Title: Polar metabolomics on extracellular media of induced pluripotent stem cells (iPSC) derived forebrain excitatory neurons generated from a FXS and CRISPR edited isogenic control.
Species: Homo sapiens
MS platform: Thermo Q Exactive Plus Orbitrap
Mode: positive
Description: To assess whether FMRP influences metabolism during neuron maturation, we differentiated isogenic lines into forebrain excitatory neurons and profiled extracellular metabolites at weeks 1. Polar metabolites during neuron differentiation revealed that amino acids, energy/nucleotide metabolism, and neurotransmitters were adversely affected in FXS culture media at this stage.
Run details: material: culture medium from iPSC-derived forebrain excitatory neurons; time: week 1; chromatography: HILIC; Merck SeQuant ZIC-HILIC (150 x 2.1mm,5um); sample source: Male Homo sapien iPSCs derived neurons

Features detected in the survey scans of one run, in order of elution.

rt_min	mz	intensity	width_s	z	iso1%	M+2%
4.58	221.115	3.6e4	12	-	-	-
4.61	148.097	1.2e5	94	-	-	-
4.61	158.986	5.0e4	51	-	-	-
4.61	71.061	3.4e4	9	-	-	-
4.63	118.091	1.4e5	58	-	-	-
4.63	118.083	1.2e5	25	-	-	-
4.63	139.988	1.1e5	90	-	-	-
4.63	98.097	6.8e4	61	-	-	-
4.63	212.106	5.8e4	20	-	-	-
4.63	208.181	5.3e4	52	-	-	-
4.63	141.983	5.0e4	13	-	-	-
4.63	124.041	5.0e4	38	-	-	-
4.63	83.086	4.0e4	32	-	-	-
4.66	210.134	4.0e5	17	-	-	-
4.66	126.066	3.0e5	108	-	-	-
4.66	393.297	5.4e4	72	-	-	-
4.66	142.123	4.0e4	35	-	-	-
4.68	149.082	2.4e5	147	-	-	-
4.68	126.055	1.3e5	30	-	-	-
4.70	115.087	3.5e5	13	-	-	-
4.70	129.102	1.4e5	103	-	-	-
4.70	428.275	8.9e4	10	-	-	-
4.70	250.043	6.4e4	6	-	-	-
4.70	198.124	4.9e4	9	-	-	-
4.70	221.103	4.1e4	17	-	-	-
4.70	182.118	4.0e4	26	-	-	-
4.70	263.146	3.9e4	19	-	-	-
4.70	101.116	3.7e4	13	-	-	-
4.73	156.077	1.8e5	101	-	-	-
4.73	123.092	9.0e4	150	-	-	-
4.73	117.066	8.8e4	95	-	-	-
4.73	137.071	8.6e4	7	-	-	-
4.73	478.165	5.7e4	13	-	-	-
4.73	173.082	5.3e4	26	-	-	-
4.73	183.113	5.3e4	45	-	-	-
4.73	96.064	5.0e4	116	-	-	-
4.73	195.113	4.7e4	68	-	-	-
4.75	237.091	3.2e5	12	-	-	-
4.75	310.128	2.9e5	37	-	-	-
4.75	76.076	1.9e5	153	-	-	-
4.75	267.077	1.8e5	13	-	-	-
4.75	227.085	1.5e5	22	-	-	-
4.75	115.123	1.1e5	72	-	-	-
4.75	115.050	7.8e4	68	-	-	-
4.75	96.056	7.3e4	139	-	-	-
4.75	204.124	7.1e4	81	-	-	-
4.75	142.061	4.6e4	59	-	-	-
4.78	192.088	7.5e4	127	-	-	-
4.78	105.111	6.5e4	126	-	-	-
4.80	77.038	2.0e5	6	-	-	-
4.80	345.087	1.7e5	19	-	-	-
4.80	177.114	8.9e4	100	-	-	-
4.82	146.118	3.6e5	16	-	-	-
4.82	280.121	2.9e5	30	-	-	-
4.82	261.121	2.4e5	9	-	-	-
4.82	208.097	2.2e5	23	-	-	-
4.82	198.080	2.0e5	16	-	-	-
4.82	186.124	1.3e5	150	-	-	-
4.82	383.217	1.1e5	19	-	-	-
4.82	208.133	9.8e4	22	-	-	-
4.82	141.102	9.4e4	151	-	-	-
4.85	372.102	1.4e5	23	-	-	-
4.85	195.088	1.4e5	16	-	-	-
4.87	397.111	4.0e5	16	-	-	-
4.89	166.154	3.9e5	17	-	-	-
4.89	193.095	2.6e5	34	-	-	-
4.89	534.191	2.2e5	10	-	-	-
4.89	80.050	2.0e5	9	-	-	-
4.89	79.055	2.0e5	9	-	-	-
4.89	106.065	1.6e5	21	-	-	-
4.89	165.078	1.6e5	19	-	-	-
4.92	77.039	4.3e5	16	-	-	-
4.92	404.217	2.8e5	11	-	-	-
4.92	161.107	2.8e5	7	-	-	-
4.92	213.094	1.7e5	17	-	-	-
4.94	411.062	3.4e5	9	-	-	-
4.94	366.094	3.0e5	17	-	-	-
4.94	540.196	2.3e5	19	-	-	-
4.94	548.296	2.1e5	19	-	-	-
4.97	552.163	3.8e5	11	-	-	-
4.97	211.053	2.5e5	17	-	-	-
4.97	596.127	2.3e5	11	-	-	-
4.97	304.059	2.2e5	14	-	-	-
4.97	421.137	2.0e5	33	-	-	-
4.97	561.208	1.9e5	20	-	-	-
4.97	416.142	1.3e5	16	-	-	-
4.99	120.040	4.2e5	10	-	-	-
4.99	166.018	3.9e5	13	-	-	-
4.99	220.040	2.8e5	48	-	-	-
4.99	103.050	2.1e5	10	-	-	-
4.99	162.092	2.0e5	19	-	-	-
4.99	103.057	1.9e5	13	-	-	-
5.01	166.100	4.5e5	17	-	-	-
5.01	257.147	2.2e5	24	-	-	-
5.01	394.161	1.5e5	11	-	-	-
5.04	120.096	4.3e5	7	-	-	-
5.04	166.110	3.6e5	7	-	-	-
5.04	274.107	1.6e5	23	-	-	-
5.04	216.066	1.4e5	14	-	-	-
5.04	132.081	1.3e5	7	-	-	-
5.06	166.068	4.4e5	14	-	-	-
5.06	120.066	3.6e5	17	-	-	-
5.06	166.063	3.0e5	19	-	-	-
5.06	182.081	2.1e5	23	-	-	-
5.06	129.066	1.0e5	29	-	-	-
5.08	149.082	1.3e5	9	-	-	-
5.08	153.102	9.5e4	23	-	-	-
5.11	214.099	2.0e5	32	-	-	-
5.11	192.102	1.9e5	29	-	-	-
5.11	212.105	1.3e5	10	-	-	-
5.11	145.069	1.1e5	30	-	-	-
5.11	139.087	1.1e5	26	-	-	-
5.11	150.066	6.8e4	19	-	-	-
5.11	172.169	5.1e4	6	-	-	-
5.13	136.076	3.9e5	33	-	-	-
5.13	172.116	3.7e5	91	-	-	-
5.13	122.096	2.1e5	46	-	-	-
5.13	178.086	1.9e5	29	-	-	-
5.13	128.107	9.9e4	26	-	-	-
5.13	118.090	9.2e4	19	-	-	-
5.13	302.103	5.6e4	9	-	-	-
5.16	121.078	4.3e5	7	-	-	-
5.16	154.053	2.0e5	58	-	-	-
5.16	180.102	1.8e5	30	-	-	-
5.16	374.023	1.4e5	17	-	-	-
5.16	400.244	1.1e5	22	-	-	-
5.16	258.133	1.0e5	13	-	-	-
5.16	114.128	9.5e4	27	-	-	-
5.16	172.133	8.9e4	26	-	-	-
5.16	283.122	7.9e4	23	-	-	-
5.16	117.066	6.6e4	22	-	-	-
5.16	108.081	6.4e4	23	-	-	-
5.16	423.183	6.3e4	12	-	-	-
5.16	113.060	5.8e4	7	-	-	-
5.16	223.119	5.4e4	17	-	-	-
5.16	158.081	5.2e4	22	-	-	-
5.18	253.121	3.7e5	16	-	-	-
5.18	169.072	1.5e5	26	-	-	-
5.18	261.121	1.5e5	20	-	-	-
5.18	164.093	1.1e5	24	-	-	-
5.18	302.125	1.0e5	9	-	-	-
5.18	175.119	6.7e4	13	-	-	-
5.18	84.045	5.7e4	19	-	-	-
5.18	238.144	4.5e4	9	-	-	-
5.20	190.051	3.2e5	37	-	-	-
5.20	163.098	2.1e5	26	-	-	-
5.20	151.098	1.8e5	30	-	-	-
5.20	527.224	1.6e5	14	-	-	-
5.20	161.096	1.1e5	20	-	-	-
5.20	174.128	1.1e5	32	-	-	-
5.20	428.275	8.9e4	17	-	-	-
5.20	164.082	8.6e4	20	-	-	-
5.20	188.093	8.5e4	24	-	-	-
5.20	96.056	7.4e4	14	-	-	-
5.20	182.092	6.6e4	19	-	-	-
5.20	192.138	6.3e4	19	-	-	-
5.20	263.146	6.0e4	19	-	-	-
5.20	281.201	5.8e4	9	-	-	-
5.20	198.124	4.7e4	7	-	-	-
5.20	180.113	4.6e4	13	-	-	-
5.20	245.059	4.6e4	7	-	-	-
5.20	254.117	3.7e4	9	-	-	-
5.23	236.073	2.2e5	46	-	-	-
5.23	214.144	2.0e5	17	-	-	-
5.23	125.082	1.6e5	33	-	-	-
5.23	158.154	1.6e5	34	-	-	-
5.23	179.093	1.5e5	23	-	-	-
5.23	232.040	1.4e5	20	-	-	-
5.23	204.066	1.4e5	32	-	-	-
5.23	128.954	1.3e5	20	-	-	-
5.23	150.103	1.3e5	30	-	-	-
5.23	204.102	1.3e5	19	-	-	-
5.23	217.097	1.2e5	17	-	-	-
5.23	118.091	1.1e5	19	-	-	-
5.23	193.108	8.2e4	23	-	-	-
5.23	338.118	8.1e4	14	-	-	-
5.23	157.097	8.1e4	22	-	-	-
5.23	284.197	7.8e4	14	-	-	-
5.23	250.043	7.3e4	6	-	-	-
5.23	405.199	6.0e4	12	-	-	-
5.23	303.123	5.6e4	13	-	-	-
5.23	228.085	4.1e4	9	-	-	-
5.25	112.051	1.7e5	33	-	-	-
5.25	186.112	1.7e5	27	-	-	-
5.25	87.056	1.4e5	27	-	-	-
5.25	150.077	1.4e5	27	-	-	-
5.25	174.113	1.3e5	20	-	-	-
5.25	126.055	1.3e5	22	-	-	-
5.25	114.055	8.1e4	19	-	-	-
5.25	222.112	6.9e4	10	-	-	-
5.25	165.114	6.7e4	19	-	-	-
5.25	84.056	6.0e4	22	-	-	-
5.25	99.067	5.7e4	20	-	-	-
5.25	416.373	5.7e4	10	-	-	-
5.25	167.118	5.0e4	17	-	-	-
5.28	210.112	1.6e5	26	-	-	-
5.28	115.087	1.5e5	32	-	-	-
5.28	138.066	1.4e5	26	-	-	-
5.28	181.108	8.1e4	14	-	-	-
5.28	206.117	7.4e4	17	-	-	-
